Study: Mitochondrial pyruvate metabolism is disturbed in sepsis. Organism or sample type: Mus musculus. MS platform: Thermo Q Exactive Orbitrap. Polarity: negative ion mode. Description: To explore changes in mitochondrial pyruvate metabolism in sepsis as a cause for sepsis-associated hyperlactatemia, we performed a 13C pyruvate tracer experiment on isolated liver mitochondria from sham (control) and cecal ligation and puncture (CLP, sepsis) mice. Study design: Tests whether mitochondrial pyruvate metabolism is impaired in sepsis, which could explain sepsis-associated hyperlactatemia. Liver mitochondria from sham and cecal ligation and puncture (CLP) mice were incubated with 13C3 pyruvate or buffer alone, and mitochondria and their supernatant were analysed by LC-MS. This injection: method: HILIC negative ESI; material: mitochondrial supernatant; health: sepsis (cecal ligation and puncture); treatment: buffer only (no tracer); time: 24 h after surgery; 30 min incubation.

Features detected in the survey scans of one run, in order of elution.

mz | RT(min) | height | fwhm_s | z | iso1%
158.046 | 11.60 | 1.1e6 | 186 | - | -
240.123 | 11.60 | 4.1e5 | 3 | - | -
203.056 | 11.61 | 3.2e6 | 67 | 1 | 9
166.087 | 11.61 | 3.1e6 | 1076 | - | -
156.066 | 11.61 | 1.5e6 | 68 | - | -
155.035 | 11.61 | 8.2e5 | 39 | - | -
147.030 | 11.61 | 4.5e5 | 5 | - | -
240.123 | 11.64 | 4.2e5 | 8 | - | -
160.061 | 11.65 | 1.3e6 | 101 | - | -
126.056 | 11.65 | 5.2e5 | 101 | - | -
216.160 | 11.65 | 3.1e5 | 222 | - | -
142.051 | 11.66 | 1.8e6 | 117 | - | -
224.092 | 11.66 | 4.4e5 | 109 | - | -
147.030 | 11.68 | 4.3e5 | 5 | - | -
153.056 | 11.72 | 7.7e5 | 5 | - | -
155.002 | 11.74 | 8.8e6 | 5 | - | -
167.020 | 11.76 | 2.9e5 | 117 | - | -
158.893 | 11.77 | 3.2e5 | 10 | - | -
184.061 | 11.79 | 3.9e6 | 35 | 1 | 9
214.071 | 11.79 | 3.1e5 | 6 | - | -
155.002 | 11.80 | 8.9e6 | 3 | - | -
114.020 | 11.80 | 6.9e5 | 210 | - | -
147.030 | 11.80 | 4.3e5 | 5 | - | -
111.045 | 11.81 | 4.6e5 | 132 | - | -
139.040 | 11.81 | 3.4e5 | 208 | - | -
185.045 | 11.85 | 9.6e5 | 116 | - | -
155.002 | 11.86 | 8.7e6 | 13 | - | -
186.002 | 11.87 | 3.5e5 | 64 | - | -
211.022 | 11.89 | 7.0e5 | 82 | - | -
227.053 | 11.90 | 3.2e5 | 135 | - | -
147.030 | 11.91 | 4.5e5 | 6 | - | -
116.035 | 11.92 | 9.0e5 | 115 | - | -
227.041 | 11.92 | 6.5e5 | 128 | - | -
189.040 | 11.92 | 3.5e5 | 74 | - | -
200.165 | 11.93 | 2.3e6 | 103 | 1 | 14
153.056 | 11.94 | 8.4e5 | 14 | - | -
214.071 | 11.94 | 3.7e5 | 23 | - | -
123.045 | 11.96 | 6.5e5 | 72 | - | -
233.102 | 11.97 | 6.1e5 | 75 | - | -
115.040 | 11.99 | 4.8e6 | 183 | - | -
141.056 | 11.99 | 2.4e6 | 66 | - | -
200.056 | 12.01 | 4.0e5 | 136 | - | -
353.160 | 12.03 | 8.6e5 | 178 | - | -
153.056 | 12.03 | 8.2e5 | 8 | - | -
101.023 | 12.03 | 4.7e5 | 22 | - | -
109.066 | 12.05 | 3.7e5 | 46 | - | -
214.071 | 12.07 | 4.0e5 | 13 | - | -
100.934 | 12.08 | 8.1e6 | 5 | - | -
147.030 | 12.08 | 3.8e5 | 6 | - | -
147.030 | 12.13 | 3.9e5 | 3 | - | -
153.056 | 12.14 | 8.3e5 | 3 | - | -
214.071 | 12.17 | 4.8e5 | 12 | - | -
112.004 | 12.17 | 3.2e5 | 17 | - | -
220.082 | 12.20 | 1.0e6 | 46 | - | -
100.934 | 12.21 | 8.6e6 | 8 | - | -
155.002 | 12.21 | 8.2e6 | 16 | - | -
218.103 | 12.21 | 3.8e6 | 23 | 1 | 11
187.061 | 12.21 | 3.5e6 | 62 | - | -
114.092 | 12.21 | 2.4e6 | 73 | 1 | 6
353.156 | 12.21 | 4.2e5 | 23 | - | -
147.030 | 12.21 | 3.8e5 | 5 | - | -
184.031 | 12.21 | 3.2e5 | 53 | - | -
169.050 | 12.21 | 1.9e6 | 113 | 1 | 10
352.156 | 12.27 | 6.6e6 | 194 | - | -
188.064 | 12.28 | 3.3e5 | 50 | - | -
103.029 | 12.29 | 4.3e5 | 51 | - | -
134.025 | 12.29 | 4.3e5 | 983 | - | -
225.037 | 12.30 | 8.5e5 | 26 | - | -
100.934 | 12.31 | 9.3e6 | 23 | - | -
183.027 | 12.32 | 4.5e6 | 62 | - | -
116.921 | 12.32 | 3.9e6 | 402 | - | -
147.030 | 12.32 | 4.2e5 | 4 | - | -
234.098 | 12.33 | 2.5e6 | 45 | - | -
99.045 | 12.33 | 1.1e6 | 77 | - | -
265.029 | 12.33 | 4.2e5 | 60 | - | -
147.030 | 12.35 | 4.3e5 | 5 | - | -
432.241 | 12.36 | 3.5e5 | 46 | - | -
344.169 | 12.36 | 3.5e5 | 27 | - | -
197.012 | 12.39 | 3.9e5 | 69 | - | -
101.026 | 12.40 | 4.6e5 | 15 | - | -
147.066 | 12.43 | 1.9e6 | 62 | - | -
116.927 | 12.46 | 5.3e5 | 7 | - | -
211.058 | 12.46 | 4.0e5 | 79 | - | -
350.162 | 12.46 | 3.7e5 | 171 | - | -
139.040 | 12.46 | 3.4e5 | 10 | - | -
147.030 | 12.47 | 4.1e5 | 5 | - | -
167.035 | 12.49 | 3.0e5 | 95 | - | -
240.123 | 12.50 | 6.2e5 | 47 | - | -
389.243 | 12.51 | 4.1e5 | 31 | - | -
268.094 | 12.51 | 3.1e5 | 46 | - | -
87.009 | 12.54 | 9.7e6 | 175 | - | -
154.015 | 12.54 | 2.5e6 | 33 | - | -
214.071 | 12.54 | 4.4e5 | 6 | - | -
218.139 | 12.55 | 7.6e6 | 224 | - | -
147.030 | 12.55 | 4.6e5 | 6 | - | -
230.103 | 12.57 | 5.5e5 | 103 | - | -
112.040 | 12.58 | 5.0e5 | 338 | - | -
155.002 | 12.61 | 8.2e6 | 18 | - | -
212.056 | 12.63 | 5.8e5 | 50 | - | -
226.072 | 12.63 | 3.2e5 | 75 | - | -
189.077 | 12.64 | 1.8e6 | 68 | - | -
158.893 | 12.64 | 3.7e5 | 14 | - | -
171.030 | 12.65 | 4.1e5 | 9 | - | -
154.051 | 12.65 | 3.4e5 | 303 | - | -
113.024 | 12.66 | 3.9e6 | 113 | 1 | 5
140.072 | 12.66 | 3.2e5 | 165 | - | -
219.143 | 12.67 | 8.4e5 | 175 | - | -
139.040 | 12.67 | 3.0e5 | 3 | - | -
147.030 | 12.68 | 4.7e5 | 7 | - | -
171.085 | 12.70 | 2.9e5 | 205 | - | -
198.077 | 12.72 | 9.7e5 | 79 | - | -
157.051 | 12.72 | 9.0e5 | 147 | - | -
210.077 | 12.73 | 6.0e5 | 82 | - | -
147.030 | 12.76 | 5.6e5 | 3 | - | -
316.138 | 12.76 | 5.4e5 | 49 | - | -
228.087 | 12.77 | 5.4e5 | 133 | - | -
139.040 | 12.77 | 3.7e5 | 3 | - | -
144.066 | 12.83 | 2.6e6 | 263 | - | -
139.040 | 12.83 | 4.4e5 | 7 | - | -
130.059 | 12.83 | 3.9e5 | 48 | - | -
158.893 | 12.83 | 3.2e5 | 2 | - | -
244.082 | 12.84 | 3.1e5 | 118 | - | -
115.004 | 12.85 | 1.2e6 | 35 | - | -
302.159 | 12.89 | 9.7e5 | 97 | - | -
172.061 | 12.89 | 4.9e5 | 241 | - | -
155.002 | 12.90 | 8.6e6 | 13 | - | -
129.056 | 12.90 | 5.9e6 | 132 | - | -
154.087 | 12.90 | 2.2e6 | 105 | 1 | 10
150.056 | 12.90 | 1.4e6 | 290 | 1 | 9
147.030 | 12.90 | 7.6e5 | 8 | - | -
158.893 | 12.90 | 3.1e5 | 12 | - | -
186.077 | 12.91 | 1.5e6 | 195 | - | -
284.113 | 12.91 | 3.3e5 | 53 | - | -
169.048 | 12.96 | 4.0e6 | 49 | 1 | 6
240.123 | 12.96 | 7.5e5 | 38 | - | -
139.040 | 12.96 | 4.4e5 | 6 | - | -
304.175 | 12.96 | 3.2e5 | 75 | - | -
288.108 | 12.96 | 3.0e5 | 135 | - | -
152.072 | 12.97 | 5.5e5 | 302 | - | -
171.030 | 12.97 | 5.1e5 | 16 | - | -
246.170 | 12.98 | 5.0e5 | 68 | - | -
238.108 | 12.99 | 1.1e6 | 176 | - | -
230.175 | 13.00 | 9.1e5 | 214 | - | -
171.030 | 13.00 | 3.8e5 | 3 | - | -
251.050 | 13.00 | 3.0e5 | 37 | - | -
173.101 | 13.01 | 4.8e5 | 149 | - | -
259.165 | 13.01 | 3.1e5 | 63 | - | -
242.139 | 13.02 | 3.0e6 | 88 | - | -
147.030 | 13.03 | 7.9e5 | 8 | - | -
155.002 | 13.04 | 8.4e6 | 3 | - | -
141.019 | 13.06 | 3.7e5 | 3 | - | -
147.030 | 13.07 | 8.3e5 | 3 | - | -
89.049 | 13.07 | 7.3e5 | 52 | - | -
183.033 | 13.07 | 5.1e5 | 42 | - | -
171.030 | 13.08 | 4.0e5 | 3 | - | -
125.061 | 13.09 | 1.3e6 | 124 | - | -
155.002 | 13.12 | 8.0e6 | 8 | - | -
141.056 | 13.12 | 2.5e6 | 5 | - | -
174.077 | 13.12 | 3.3e5 | 213 | - | -
318.154 | 13.12 | 3.0e5 | 88 | - | -
147.030 | 13.13 | 8.7e5 | 2 | - | -
139.040 | 13.15 | 4.3e5 | 11 | - | -
182.046 | 13.16 | 4.0e5 | 46 | - | -
83.050 | 13.19 | 3.5e5 | 77 | - | -
194.118 | 13.19 | 3.4e5 | 236 | - | -
147.030 | 13.20 | 1.1e6 | 4 | - | -
243.142 | 13.20 | 4.4e5 | 70 | - | -
240.123 | 13.21 | 7.8e5 | 5 | - | -
155.002 | 13.22 | 8.5e6 | 21 | - | -
168.066 | 13.22 | 1.1e6 | 394 | - | -
171.066 | 13.23 | 2.8e6 | 136 | - | -
139.040 | 13.27 | 3.6e5 | 6 | - | -
147.030 | 13.28 | 1.5e6 | 6 | - | -
240.123 | 13.28 | 7.9e5 | 17 | - | -
103.004 | 13.33 | 3.1e6 | 23 | - | -
126.020 | 13.35 | 8.8e5 | 34 | - | -
380.137 | 13.35 | 7.5e5 | 23 | - | -
147.030 | 13.37 | 1.9e6 | 4 | - | -
401.116 | 13.39 | 8.2e5 | 26 | - | -
171.030 | 13.39 | 3.0e5 | 3 | - | -
379.134 | 13.40 | 4.9e6 | 24 | - | -
139.040 | 13.43 | 4.0e5 | 17 | - | -
113.989 | 13.43 | 3.4e5 | 34 | - | -
226.108 | 13.44 | 1.4e6 | 76 | 1 | 13
137.061 | 13.44 | 3.4e5 | 64 | - | -
258.206 | 13.45 | 4.3e5 | 68 | - | -
127.040 | 13.47 | 3.7e6 | 74 | 1 | 7
212.910 | 13.49 | 8.3e5 | 41 | - | -
108.996 | 13.51 | 1.6e6 | 224 | - | -
230.139 | 13.55 | 4.1e5 | 88 | - | -
433.054 | 13.56 | 3.6e5 | 23 | - | -
186.973 | 13.58 | 1.4e6 | 183 | - | -
240.123 | 13.58 | 7.0e5 | 9 | - | -
155.002 | 13.59 | 8.3e6 | 16 | - | -
228.196 | 13.59 | 6.7e5 | 76 | - | -
251.055 | 13.64 | 6.1e5 | 25 | - | -
240.087 | 13.64 | 3.9e5 | 45 | - | -
199.022 | 13.64 | 3.3e5 | 28 | - | -
188.093 | 13.65 | 2.3e6 | 299 | - | -
182.082 | 13.66 | 1.2e6 | 141 | - | -
173.957 | 13.67 | 5.4e5 | 125 | - | -
271.202 | 13.69 | 4.9e5 | 82 | - | -
274.165 | 13.70 | 1.0e6 | 88 | - | -
139.040 | 13.70 | 3.9e5 | 10 | - | -
232.978 | 13.72 | 8.3e5 | 320 | - | -
240.123 | 13.72 | 6.9e5 | 4 | - | -
147.030 | 13.74 | 1.1e7 | 10 | - | -
172.958 | 13.74 | 5.7e6 | 271 | - | -
191.092 | 13.74 | 1.5e6 | 41 | - | -
182.118 | 13.74 | 6.5e5 | 113 | - | -
254.960 | 13.74 | 3.5e5 | 115 | - | -
143.071 | 13.75 | 5.2e6 | 83 | - | -
154.947 | 13.75 | 1.2e6 | 128 | - | -
139.040 | 13.75 | 3.8e5 | 4 | - | -
225.074 | 13.75 | 3.1e5 | 38 | - | -
129.019 | 13.79 | 4.5e6 | 14 | - | -
214.108 | 13.80 | 8.7e5 | 180 | - | -
240.123 | 13.80 | 6.8e5 | 4 | - | -
115.039 | 13.81 | 9.7e5 | 3 | - | -
128.072 | 13.82 | 5.6e5 | 367 | - | -
179.035 | 13.82 | 4.4e5 | 34 | - | -
139.040 | 13.83 | 3.2e5 | 3 | - | -
210.113 | 13.85 | 7.6e5 | 155 | - | -
199.007 | 13.85 | 3.5e5 | 28 | - | -
161.082 | 13.90 | 1.5e6 | 66 | - | -
240.123 | 13.91 | 7.7e5 | 71 | - | -
166.051 | 13.92 | 5.7e5 | 47 | - | -
312.144 | 13.95 | 4.2e5 | 45 | - | -
223.084 | 13.96 | 3.7e5 | 43 | - | -
144.075 | 13.99 | 3.8e5 | 82 | - | -
198.046 | 13.99 | 3.0e5 | 28 | - | -
158.082 | 14.00 | 3.3e6 | 111 | - | -
252.123 | 14.01 | 8.3e5 | 48 | - | -
210.040 | 14.01 | 5.2e5 | 25 | - | -
135.018 | 14.01 | 5.1e5 | 23 | - | -
211.027 | 14.01 | 3.6e5 | 22 | - | -
341.242 | 14.02 | 1.4e6 | 117 | - | -
256.118 | 14.02 | 9.6e5 | 215 | - | -
253.068 | 14.02 | 4.3e5 | 20 | - | -
242.175 | 14.03 | 6.0e5 | 82 | - | -
215.017 | 14.04 | 3.1e5 | 29 | - | -
282.097 | 14.05 | 2.9e5 | 29 | - | -
197.043 | 14.06 | 3.7e6 | 31 | - | -
129.019 | 14.08 | 6.9e6 | 29 | - | -
115.004 | 14.08 | 3.4e6 | 62 | - | -
132.038 | 14.08 | 3.6e5 | 46 | - | -
272.149 | 14.08 | 3.0e5 | 132 | - | -
115.042 | 14.09 | 4.6e5 | 9 | - | -
279.045 | 14.09 | 3.2e5 | 29 | - | -
163.025 | 14.09 | 3.0e5 | 52 | - | -
254.103 | 14.13 | 3.0e6 | 43 | 1 | 14
215.184 | 14.13 | 9.5e5 | 120 | - | -
270.097 | 14.14 | 5.4e5 | 41 | - | -
130.023 | 14.14 | 3.6e5 | 32 | - | -
115.038 | 14.15 | 4.6e5 | 20 | - | -
263.212 | 14.15 | 3.7e5 | 94 | - | -
206.118 | 14.18 | 4.0e5 | 68 | - | -
129.092 | 14.20 | 1.1e6 | 97 | - | -
342.246 | 14.21 | 3.2e5 | 90 | - | -
225.113 | 14.22 | 3.4e5 | 51 | - | -
130.087 | 14.23 | 7.1e5 | 68 | - | -
174.041 | 14.26 | 3.2e5 | 31 | - | -
131.035 | 14.27 | 6.7e6 | 50 | - | -
85.066 | 14.27 | 5.2e5 | 20 | - | -
149.009 | 14.29 | 5.3e5 | 23 | - | -
188.056 | 14.33 | 4.0e6 | 23 | 1 | 9
216.909 | 14.36 | 3.2e5 | 15 | - | -
96.960 | 14.38 | 7.1e6 | 39 | - | -
264.962 | 14.38 | 3.6e5 | 26 | - | -
227.936 | 14.38 | 3.3e5 | 19 | - | -
286.165 | 14.39 | 8.3e5 | 140 | - | -
118.998 | 14.40 | 6.8e5 | 26 | - | -
200.949 | 14.40 | 3.4e5 | 24 | - | -
270.134 | 14.41 | 7.2e5 | 43 | - | -
248.998 | 14.43 | 3.7e5 | 27 | - | -
155.035 | 14.44 | 3.0e5 | 5 | - | -
166.996 | 14.47 | 2.8e6 | 28 | 1 | 6
146.018 | 14.47 | 2.0e6 | 26 | - | -
244.939 | 14.49 | 8.4e5 | 25 | - | -
227.017 | 14.51 | 4.7e5 | 20 | - | -
173.082 | 14.52 | 5.7e6 | 61 | - | -
155.035 | 14.52 | 3.6e5 | 11 | - | -
276.964 | 14.52 | 3.0e5 | 17 | - | -
201.077 | 14.53 | 1.2e6 | 30 | - | -
243.050 | 14.53 | 3.9e5 | 21 | - | -
299.920 | 14.54 | 3.8e5 | 19 | - | -
174.085 | 14.56 | 5.2e5 | 49 | - | -
254.139 | 14.56 | 4.7e5 | 96 | - | -
214.181 | 14.60 | 7.1e6 | 157 | - | -
124.040 | 14.60 | 6.9e5 | 75 | - | -
97.066 | 14.60 | 6.4e5 | 43 | - | -
141.056 | 14.61 | 2.8e6 | 57 | - | -
131.071 | 14.61 | 1.4e6 | 64 | - | -
88.988 | 14.62 | 9.0e6 | 12 | - | -
173.009 | 14.65 | 5.1e5 | 27 | - | -
155.035 | 14.66 | 3.4e5 | 8 | - | -
191.019 | 14.67 | 5.0e5 | 47 | - | -
171.910 | 14.68 | 4.1e5 | 36 | - | -
88.988 | 14.69 | 1.1e7 | 5 | - | -
116.983 | 14.71 | 5.0e5 | 32 | - | -
188.913 | 14.75 | 3.5e5 | 28 | - | -
227.148 | 14.76 | 4.5e5 | 90 | - | -
171.030 | 14.76 | 3.1e5 | 6 | - | -
156.066 | 14.78 | 1.2e6 | 49 | - | -
226.144 | 14.79 | 3.3e6 | 118 | - | -
200.129 | 14.79 | 2.2e6 | 75 | - | -
113.061 | 14.79 | 1.5e6 | 45 | - | -
153.056 | 14.79 | 1.3e6 | 201 | - | -
260.149 | 14.79 | 6.3e5 | 159 | - | -
284.110 | 14.80 | 5.9e5 | 54 | - | -
257.102 | 14.85 | 3.8e5 | 19 | - | -
236.128 | 14.85 | 3.6e5 | 89 | - | -
145.051 | 14.86 | 4.8e6 | 54 | 1 | 6
440.049 | 14.86 | 1.2e6 | 21 | 1 | 20
170.991 | 14.86 | 8.1e5 | 36 | - | -
71.014 | 14.89 | 8.5e5 | 41 | - | -
97.029 | 14.92 | 2.5e6 | 26 | 1 | 6
225.059 | 14.94 | 3.4e5 | 28 | - | -
142.022 | 14.95 | 3.5e5 | 22 | - | -
171.030 | 14.96 | 3.0e5 | 12 | - | -
111.081 | 14.99 | 9.3e6 | 27 | 1 | 9
158.893 | 14.99 | 3.8e5 | 52 | - | -
224.056 | 15.00 | 3.3e6 | 29 | - | -
156.075 | 15.02 | 1.4e6 | 48 | - | -
216.087 | 15.02 | 3.7e5 | 85 | - | -
111.081 | 15.04 | 8.9e6 | 17 | - | -
237.074 | 15.06 | 4.7e5 | 40 | - | -
155.002 | 15.07 | 7.0e6 | 31 | - | -
176.101 | 15.07 | 1.1e6 | 44 | - | -
144.045 | 15.08 | 3.6e5 | 67 | - | -
147.030 | 15.10 | 1.9e6 | 5 | - | -
205.035 | 15.10 | 1.9e6 | 24 | 1 | 8
250.108 | 15.10 | 4.6e5 | 41 | - | -
167.035 | 15.10 | 4.3e5 | 35 | - | -
257.102 | 15.11 | 4.3e5 | 22 | - | -
240.123 | 15.12 | 6.6e5 | 9 | - | -
227.090 | 15.14 | 4.0e5 | 36 | - | -
113.022 | 15.15 | 1.4e6 | 198 | - | -
177.040 | 15.15 | 1.2e6 | 45 | - | -
185.009 | 15.15 | 8.3e5 | 26 | - | -
99.006 | 15.15 | 6.8e5 | 188 | - | -
284.149 | 15.19 | 3.2e5 | 74 | - | -
209.137 | 15.21 | 4.0e5 | 68 | - | -
228.123 | 15.23 | 2.5e6 | 34 | 1 | 13
159.066 | 15.23 | 2.2e6 | 61 | 1 | 9
182.988 | 15.24 | 3.9e5 | 74 | - | -
240.160 | 15.26 | 8.3e5 | 66 | - | -
180.066 | 15.26 | 4.8e5 | 56 | - | -
208.134 | 15.27 | 3.0e6 | 100 | - | -
170.119 | 15.27 | 2.8e6 | 132 | - | -
140.035 | 15.27 | 7.4e5 | 34 | - | -
141.092 | 15.27 | 5.7e5 | 64 | - | -
169.017 | 15.28 | 1.7e6 | 338 | - | -
300.180 | 15.29 | 1.1e6 | 66 | 1 | 16
130.944 | 15.33 | 1.1e7 | 3 | - | -
186.113 | 15.33 | 2.0e6 | 86 | 1 | 10
286.237 | 15.33 | 6.7e5 | 55 | - | -
219.050 | 15.33 | 5.6e5 | 48 | - | -
200.092 | 15.37 | 3.6e6 | 41 | 1 | 9
185.082 | 15.37 | 8.1e5 | 189 | - | -
165.019 | 15.38 | 5.5e5 | 29 | - | -
130.944 | 15.39 | 1.1e7 | 4 | - | -
136.077 | 15.42 | 7.1e5 | 118 | - | -
244.155 | 15.43 | 6.5e5 | 122 | - | -
156.103 | 15.48 | 5.7e6 | 224 | - | -
127.076 | 15.48 | 2.1e6 | 121 | 1 | 8
147.030 | 15.48 | 1.2e6 | 7 | - | -
272.113 | 15.49 | 1.7e6 | 35 | - | -
79.019 | 15.49 | 2.9e5 | 34 | - | -
125.061 | 15.50 | 3.0e6 | 35 | 1 | 8
239.079 | 15.50 | 3.3e5 | 4 | - | -
155.002 | 15.53 | 5.8e6 | 3 | - | -
147.030 | 15.59 | 1.1e6 | 3 | - | -
280.158 | 15.65 | 9.4e5 | 34 | - | -
143.035 | 15.67 | 8.5e6 | 22 | 1 | 6
155.071 | 15.67 | 6.2e6 | 13 | - | -
99.045 | 15.67 | 1.8e6 | 32 | 1 | 7
239.079 | 15.67 | 3.4e5 | 5 | - | -
147.030 | 15.69 | 1.1e6 | 10 | - | -
121.029 | 15.70 | 3.5e6 | 529 | - | -
130.944 | 15.71 | 1.1e7 | 3 | - | -
100.934 | 15.78 | 7.2e6 | 5 | - | -
155.002 | 15.78 | 5.0e6 | 7 | - | -
226.072 | 15.78 | 2.4e6 | 31 | 1 | 11
273.181 | 15.78 | 4.0e5 | 55 | - | -
121.029 | 15.83 | 3.5e6 | 46 | - | -
161.009 | 15.84 | 3.5e5 | 23 | - | -
100.934 | 15.91 | 7.6e6 | 9 | - | -
156.103 | 15.91 | 6.2e6 | 28 | - | -
173.009 | 15.91 | 3.0e6 | 25 | - | -
99.082 | 15.91 | 8.2e5 | 53 | - | -
147.030 | 15.95 | 1.0e6 | 15 | - | -
100.934 | 16.02 | 8.1e6 | 5 | - | -
147.030 | 16.06 | 1.1e6 | 9 | - | -
100.934 | 16.09 | 7.9e6 | 10 | - | -
254.103 | 16.09 | 3.9e5 | 29 | - | -
159.103 | 16.18 | 9.7e6 | 9 | - | -
131.071 | 16.20 | 2.0e6 | 45 | - | -
147.030 | 16.21 | 1.0e6 | 12 | - | -
100.934 | 16.25 | 7.7e6 | 3 | - | -
